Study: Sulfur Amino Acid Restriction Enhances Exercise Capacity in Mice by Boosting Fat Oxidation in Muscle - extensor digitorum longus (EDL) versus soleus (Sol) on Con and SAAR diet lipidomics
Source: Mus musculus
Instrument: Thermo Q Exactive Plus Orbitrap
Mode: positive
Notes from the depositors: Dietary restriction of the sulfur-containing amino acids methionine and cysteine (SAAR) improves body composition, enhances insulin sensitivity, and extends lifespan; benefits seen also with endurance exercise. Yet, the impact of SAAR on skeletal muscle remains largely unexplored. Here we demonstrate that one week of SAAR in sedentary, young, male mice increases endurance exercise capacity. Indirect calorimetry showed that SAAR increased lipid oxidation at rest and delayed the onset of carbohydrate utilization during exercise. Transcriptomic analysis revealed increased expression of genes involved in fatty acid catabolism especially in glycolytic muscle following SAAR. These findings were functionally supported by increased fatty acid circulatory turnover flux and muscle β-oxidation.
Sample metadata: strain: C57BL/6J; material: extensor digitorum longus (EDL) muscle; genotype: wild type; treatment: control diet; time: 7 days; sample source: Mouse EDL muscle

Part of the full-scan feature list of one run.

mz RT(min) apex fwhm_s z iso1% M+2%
549.416 9.90 4.0e5 10 2 53 -
325.271 9.92 7.3e5 11 - - -
345.278 9.92 4.1e5 131 - - -
489.391 9.92 3.8e5 14 - - -
791.563 9.92 3.2e5 28 - - -
381.372 9.95 2.2e6 10 1 24 -
484.436 9.95 1.3e6 17 1 29 -
303.289 9.95 5.9e5 10 - - -
550.519 9.95 5.3e5 38 1 44 -
612.504 9.95 5.1e5 8 1 42 -
480.441 9.95 5.0e5 11 - - -
251.237 9.95 5.0e5 11 - - -
554.514 9.95 3.4e5 38 1 38 -
739.703 9.97 2.9e6 8 1 42 9
257.226 9.97 1.9e6 18 1 23 -
806.554 9.97 1.4e6 19 1 45 12
566.514 9.97 6.8e5 15 1 27 -
812.507 9.97 4.4e5 53 1 47 -
536.504 9.97 4.0e5 11 - - -
527.403 9.97 3.7e5 10 - - -
742.566 9.97 3.1e5 7 - - -
365.341 9.99 2.0e6 12 1 25 -
798.765 9.99 9.8e5 7 1 53 -
349.310 9.99 9.2e5 82 1 29 -
726.707 9.99 7.0e5 11 1 46 -
770.734 9.99 6.1e5 7 1 44 -
663.639 9.99 5.8e5 8 1 37 -
763.703 9.99 5.8e5 8 1 46 -
347.195 9.99 5.5e5 18 - - -
840.776 9.99 5.5e5 8 1 46 -
357.299 9.99 4.8e5 11 - - -
826.760 9.99 4.7e5 8 1 56 -
284.294 9.99 4.3e5 8 - - -
645.627 9.99 3.6e5 10 - - -
386.398 9.99 3.4e5 8 - - -
647.569 10.02 3.7e5 10 1 49 -
625.587 10.04 1.0e6 11 1 40 -
283.205 10.04 1.0e6 12 1 24 -
665.597 10.06 2.7e6 11 1 52 -
319.263 10.06 1.7e6 11 1 22 -
